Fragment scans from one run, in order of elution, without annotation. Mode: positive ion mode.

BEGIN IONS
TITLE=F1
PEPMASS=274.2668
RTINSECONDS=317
80.9471 927
84.9551 506
85.1007 482
97.0617 265
99.9872 542
126.9673 458
140.0640 530
142.9960 337
148.0856 397
158.9306 373
176.9383 409
188.9164 361
191.0561 482
210.9483 349
233.1278 506
248.1519 373
254.2455 999
257.2671 313
END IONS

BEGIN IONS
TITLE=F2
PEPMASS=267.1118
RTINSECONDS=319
81.0690 177
132.9278 254
146.0573 265
158.9071 243
183.0833 204
184.2062 999
186.2256 618
199.0974 359
207.0616 144
END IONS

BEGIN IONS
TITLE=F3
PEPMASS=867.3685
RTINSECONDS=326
82.9439 41
152.0705 46
187.0403 50
204.8805 33
226.1165 37
226.9455 35
270.1805 33
274.1555 33
327.1255 60
344.1921 56
352.8398 34
407.9284 46
410.8073 72
415.9411 37
426.0211 39
451.3053 50
453.1697 999
454.1701 414
455.1619 172
455.4791 34
456.1641 51
502.2264 39
532.8214 42
551.3134 38
552.8492 33
559.3257 43
595.7429 42
606.8174 37
642.7477 75
682.7621 35
701.7513 50
793.1080 38
808.8694 51
823.0095 48
830.8438 38
864.9521 33
END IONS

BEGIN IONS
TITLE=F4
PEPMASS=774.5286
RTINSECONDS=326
90.9774 45
128.9528 47
157.0866 57
215.1014 67
226.9505 128
229.9727 57
280.9096 62
294.8734 48
296.8973 105
330.9161 55
366.8860 71
372.8993 45
391.8955 61
422.0249 75
430.9174 45
432.8536 68
436.8749 50
437.1899 999
438.1980 333
439.1680 60
439.1970 112
456.8196 57
488.8735 44
501.3122 57
526.8799 55
546.8876 44
568.3162 65
572.7875 45
574.7766 57
592.8589 44
623.7653 61
632.7626 61
650.9791 68
687.8976 47
696.8113 47
754.9381 55
END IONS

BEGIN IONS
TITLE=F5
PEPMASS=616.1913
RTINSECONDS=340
128.9508 303
173.1236 171
195.9410 108
210.0129 129
262.9292 108
267.9987 160
287.9471 132
290.9221 118
327.9503 118
336.9738 104
352.9503 118
362.8202 139
370.9571 111
373.9568 125
392.8272 132
413.9838 136
418.9393 129
422.1145 115
426.1103 160
432.8840 132
433.1835 125
454.8055 118
457.9820 125
475.9965 150
477.9814 139
512.8156 115
513.1517 296
527.2352 104
550.2778 104
556.2265 132
557.0503 125
557.1790 407
558.1921 174
559.0134 146
614.1781 108
616.1825 999
END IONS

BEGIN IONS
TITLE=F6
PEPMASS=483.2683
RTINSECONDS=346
77.0528 43
128.9558 47
136.9201 47
158.9663 61
193.9400 53
213.0446 117
218.0831 70
223.8772 34
276.0489 47
284.0758 52
292.0775 41
311.1507 40
339.0530 59
351.8787 50
368.9487 56
420.2661 39
432.2332 31
433.3428 33
437.2616 999
438.2701 253
438.3195 37
439.2709 49
439.3306 34
442.2158 46
455.2714 43
END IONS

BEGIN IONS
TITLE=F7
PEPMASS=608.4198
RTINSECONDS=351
175.1489 32
215.1823 53
235.1668 34
261.1888 30
321.2617 31
339.2626 34
357.2794 999
358.2820 285
394.2621 46
403.2702 52
412.2726 53
431.2490 180
432.2507 37
449.2563 244
450.2578 67
467.2673 157
468.2715 57
END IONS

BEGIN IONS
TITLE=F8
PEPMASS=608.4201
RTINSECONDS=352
133.1006 31
243.2103 36
247.1709 31
339.2693 74
357.2785 999
358.2809 245
359.2839 34
394.2638 38
403.2638 43
403.7701 35
412.2678 42
431.2463 169
432.2495 34
449.2588 208
450.2645 51
467.2681 120
468.2719 38
608.4127 31
END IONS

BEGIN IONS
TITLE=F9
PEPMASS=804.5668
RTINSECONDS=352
357.2798 41
415.2819 999
416.2850 195
433.2922 183
434.2940 31
END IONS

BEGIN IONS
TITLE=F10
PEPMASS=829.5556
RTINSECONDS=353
415.2798 104
437.1931 256
437.2635 999
438.1971 77
438.2661 201
439.2733 35
455.2784 39
829.5488 62
END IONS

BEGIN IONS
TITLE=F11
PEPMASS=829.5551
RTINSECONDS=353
415.2813 187
437.1928 293
437.2650 999
438.1933 103
438.2679 180
439.2666 45
633.9152 38
775.5279 32
825.5372 33
827.5433 33
829.5607 303
END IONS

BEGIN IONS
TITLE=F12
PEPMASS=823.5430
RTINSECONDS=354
159.1188 53
175.1497 40
265.1847 40
351.1584 40
357.2704 43
415.2841 225
416.2913 38
431.2419 322
432.2452 48
433.2892 68
437.1923 255
437.2640 833
449.2581 531
450.2660 129
455.2707 78
467.2688 345
468.1908 36
468.2794 68
505.7964 44
519.8265 41
528.3085 46
547.2629 36
548.2280 58
554.3152 47
561.8334 57
591.3745 84
600.3772 36
600.8798 36
618.3832 111
627.4004 49
627.8994 66
628.4195 41
647.4010 36
677.6288 49
731.5076 47
823.5418 999
END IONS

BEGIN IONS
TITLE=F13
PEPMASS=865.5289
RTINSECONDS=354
82.9451 40
123.0380 41
282.1086 32
337.2781 92
357.2761 45
415.2790 140
432.2487 45
433.2988 34
437.2119 55
437.2622 211
438.2094 31
452.2569 38
453.1576 34
464.2702 32
473.2388 999
474.2459 232
475.2370 122
476.2411 77
477.2465 52
478.2539 53
627.8824 59
635.4651 56
645.6590 45
666.8761 37
676.3717 47
729.3543 33
734.2257 39
823.5339 50
825.3996 41
825.5707 95
829.5483 85
863.6423 45
END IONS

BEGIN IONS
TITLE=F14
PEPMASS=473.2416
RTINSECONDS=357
80.9456 179
101.0654 51
109.0992 80
112.9968 101
152.0565 113
221.1502 48
247.0515 55
262.1159 55
313.1078 46
349.8256 73
395.2237 157
411.2233 71
413.2361 448
414.2376 51
415.2271 38
415.2814 999
416.2851 245
417.2692 37
417.2975 60
431.2451 227
432.2490 71
433.2340 90
433.2893 395
434.2997 150
435.1884 48
435.3078 71
437.2613 238
438.2849 106
439.2662 77
449.2496 344
467.2627 152
END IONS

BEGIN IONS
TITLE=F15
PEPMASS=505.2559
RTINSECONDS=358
112.0618 66
135.1165 118
140.0654 73
168.1104 77
181.1256 87
273.0842 62
299.1857 54
364.8687 77
367.1280 41
389.1953 48
390.8279 45
415.2674 55
431.2431 180
432.2549 50
433.2619 52
433.2930 73
437.2036 103
437.2621 999
438.2593 239
449.2613 96
450.2597 50
458.2567 45
467.2623 187
478.2867 64
502.2835 37
END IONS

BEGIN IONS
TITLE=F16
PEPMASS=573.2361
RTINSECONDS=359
243.1740 80
286.9362 62
325.1487 60
329.1975 63
341.0174 85
415.2744 56
416.2840 83
434.1877 47
435.2433 74
437.1933 62
437.2646 999
438.2577 303
439.2808 145
439.3167 62
440.8293 65
441.1402 47
449.2573 71
455.2519 49
455.2865 36
467.2609 54
468.2674 47
495.1494 47
505.2537 58
506.2634 89
511.2192 58
513.1683 112
528.2238 47
529.2043 60
529.2668 78
530.1921 47
530.2318 71
533.1491 53
543.2403 121
544.2311 60
552.1939 72
571.2241 58
END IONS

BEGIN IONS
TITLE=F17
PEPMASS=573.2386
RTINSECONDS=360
79.0538 71
90.9821 99
140.9602 73
184.0725 60
201.1603 75
235.1652 55
254.0356 79
283.8840 55
298.8947 71
357.2760 108
370.9495 59
372.9513 48
382.0362 66
413.1388 77
413.2472 102
420.8689 53
431.2522 66
437.2650 999
438.2643 419
439.2615 53
440.2773 59
450.2620 104
505.2510 134
506.2541 117
515.2965 57
524.9412 51
535.1989 57
536.2071 66
541.2281 60
547.2341 55
557.4498 51
573.2382 60
END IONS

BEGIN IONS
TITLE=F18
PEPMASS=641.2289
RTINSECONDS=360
80.9462 151
168.9343 103
182.1522 127
226.1173 82
226.9442 92
232.9088 79
236.9302 103
251.1227 108
251.1608 82
253.1600 100
273.1404 106
300.8999 217
321.1362 103
322.8334 95
332.8490 153
334.9143 77
345.1479 111
366.8663 87
372.9604 87
412.7838 124
415.2789 82
424.8450 98
433.3009 87
437.2665 999
438.2650 95
455.2715 77
465.9237 98
467.2767 79
502.9206 116
505.2495 470
506.2485 180
551.1749 119
561.1940 92
575.1398 130
581.1783 92
595.1719 177
END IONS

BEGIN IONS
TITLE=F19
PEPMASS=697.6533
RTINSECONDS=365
90.9769 101
135.0039 124
137.0963 80
164.9243 90
199.1058 59
200.9572 103
203.0782 116
220.9090 88
220.9370 88
226.9476 245
286.9104 132
288.9176 98
322.1973 95
331.1538 119
359.9314 93
360.3226 999
361.1823 80
361.3270 338
366.8896 150
394.1530 103
428.8307 119
437.2642 186
438.2384 95
440.9354 95
459.1788 93
483.2578 70
495.2234 67
502.8438 59
512.7922 75
563.1970 67
564.2047 119
585.3380 93
598.1442 83
631.0087 59
633.0291 80
690.3790 116
END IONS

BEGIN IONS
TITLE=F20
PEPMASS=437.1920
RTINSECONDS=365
94.0409 98
144.9593 85
168.9355 58
174.9498 69
186.1738 95
215.1355 90
225.1540 95
289.0561 53
317.1335 85
376.9109 80
379.1783 77
393.2220 69
418.2357 135
435.3042 101
437.1971 999
END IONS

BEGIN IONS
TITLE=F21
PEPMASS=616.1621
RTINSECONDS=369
90.9727 188
127.9933 183
158.9651 137
200.9491 284
208.9653 213
210.9225 157
236.9163 127
262.9226 162
264.9308 147
288.9377 142
289.9980 183
331.9568 309
359.2229 198
361.3267 152
368.8812 167
381.1540 279
411.9864 137
415.9702 167
420.9050 162
431.2419 162
449.2308 213
476.0074 177
495.7457 279
517.9560 218
527.1395 193
540.0026 695
542.7881 167
549.2159 213
557.0827 132
557.1694 999
557.7401 284
558.1716 395
559.1519 238
572.8279 162
592.8269 203
600.8186 142
END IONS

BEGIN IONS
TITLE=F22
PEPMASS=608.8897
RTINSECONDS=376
82.9434 54
135.0058 64
174.9571 84
200.9516 999
201.0240 37
209.0818 43
227.1232 118
268.2209 79
275.1527 56
280.8957 47
322.0472 52
336.9339 45
339.3461 65
374.9211 73
375.1213 51
404.9011 56
437.1959 75
442.1624 62
514.8862 47
567.0592 45
605.2918 62
606.8817 166
END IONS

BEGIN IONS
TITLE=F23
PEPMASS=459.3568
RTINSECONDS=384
90.9761 73
130.1602 72
164.9368 43
184.8877 188
210.0451 43
216.9233 59
227.9570 40
234.9210 78
291.2110 76
324.9897 57
342.2260 61
361.2312 49
371.2244 46
374.2298 70
389.1572 41
459.3573 999
END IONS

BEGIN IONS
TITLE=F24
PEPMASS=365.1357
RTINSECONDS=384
90.9757 999
121.0061 82
149.0245 93
158.9637 391
179.0544 133
184.8843 108
226.9466 172
298.0036 55
299.1064 49
300.8440 77
301.1783 57
307.1562 88
END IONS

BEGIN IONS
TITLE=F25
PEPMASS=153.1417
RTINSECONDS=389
96.0506 65
96.0809 92
107.0605 75
111.0908 232
124.1006 62
125.1061 162
153.1400 999
END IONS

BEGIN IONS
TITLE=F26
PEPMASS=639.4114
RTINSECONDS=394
81.0670 46
90.9717 43
98.0934 73
113.0691 64
123.0425 56
155.0656 57
158.9626 120
200.9507 207
226.9518 128
228.9540 47
240.9154 80
247.1279 51
252.8856 49
262.1066 61
295.2276 68
301.1459 46
317.1361 50
328.9417 67
335.2202 59
337.9208 43
366.1502 44
377.2429 56
391.2247 43
437.1902 61
437.8503 61
438.1935 50
442.9395 61
505.2538 64
505.3659 47
521.5062 49
628.4088 50
635.4049 63
637.2056 47
637.4150 49
637.4479 59
639.4113 999
END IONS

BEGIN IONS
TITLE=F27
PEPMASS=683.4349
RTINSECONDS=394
91.9769 52
158.9653 172
177.0951 60
187.0604 68
216.9330 63
232.9033 44
274.8830 52
276.8940 55
295.0420 47
299.0674 47
310.9316 112
322.9405 55
323.1859 57
325.1636 57
349.1949 62
355.2735 78
384.8064 47
388.8473 49
401.0971 42
404.8444 54
409.1947 58
435.2347 78
468.7129 45
489.3042 83
525.0227 52
549.1842 45
549.3463 60
562.2997 44
569.0531 57
597.3495 44
630.7194 44
641.9429 63
679.4427 45
680.9463 50
681.1810 58
683.4282 999
END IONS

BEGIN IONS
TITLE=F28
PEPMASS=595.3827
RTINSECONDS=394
90.9762 96
120.9881 75
158.9631 146
184.8868 126
185.8896 73
189.9903 46
190.9333 117
200.9527 137
214.1147 119
233.1512 91
245.9803 80
252.8746 302
253.0490 73
253.8617 78
262.8613 59
271.1567 96
277.1424 73
280.8510 48
285.8123 57
311.2932 213
312.3288 144
320.8622 119
347.1754 66
361.8645 48
414.7840 117
443.0054 57
446.9026 73
475.3653 82
501.1207 71
505.3546 69
525.2726 66
575.4232 55
591.4037 48
591.4914 82
592.4386 158
595.3795 999
END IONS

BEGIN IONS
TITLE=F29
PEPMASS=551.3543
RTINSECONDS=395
120.0431 72
123.0419 64
125.0398 90
175.0336 94
193.0925 123
195.0984 72
200.9486 201
207.1347 51
234.9118 94
252.8721 68
266.8706 80
269.0598 59
279.1172 55
282.2323 60
286.3062 66
304.0223 66
324.8375 64
336.0633 80
345.2363 105
346.2421 64
393.8169 72
437.1950 55
437.2561 49
438.2675 119
441.2148 62
462.8796 51
465.2472 68
506.3262 45
519.3311 103
530.4905 74
551.3561 999
END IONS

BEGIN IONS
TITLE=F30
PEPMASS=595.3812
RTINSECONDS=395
90.9751 90
158.9650 56
184.8905 181
200.9493 176
209.0769 122
226.9527 159
240.8507 76
252.8740 315
259.9502 49
278.1479 49
284.8455 103
308.1888 54
320.8592 78
326.3123 90
340.3594 122
352.9181 54
378.8845 125
411.1331 68
460.2372 100
493.3491 68
524.2907 98
548.1987 68
595.3798 999
END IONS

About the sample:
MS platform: maXis
This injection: medium: reinforced clostridial medium with bile salts; strain: Finegoldia magna SY01; run type: medium control; method: polar C18 reverse phase, positive ESI, maXis Q-ToF; time: 72 h anaerobic incubation; extract: methanol
Dataset: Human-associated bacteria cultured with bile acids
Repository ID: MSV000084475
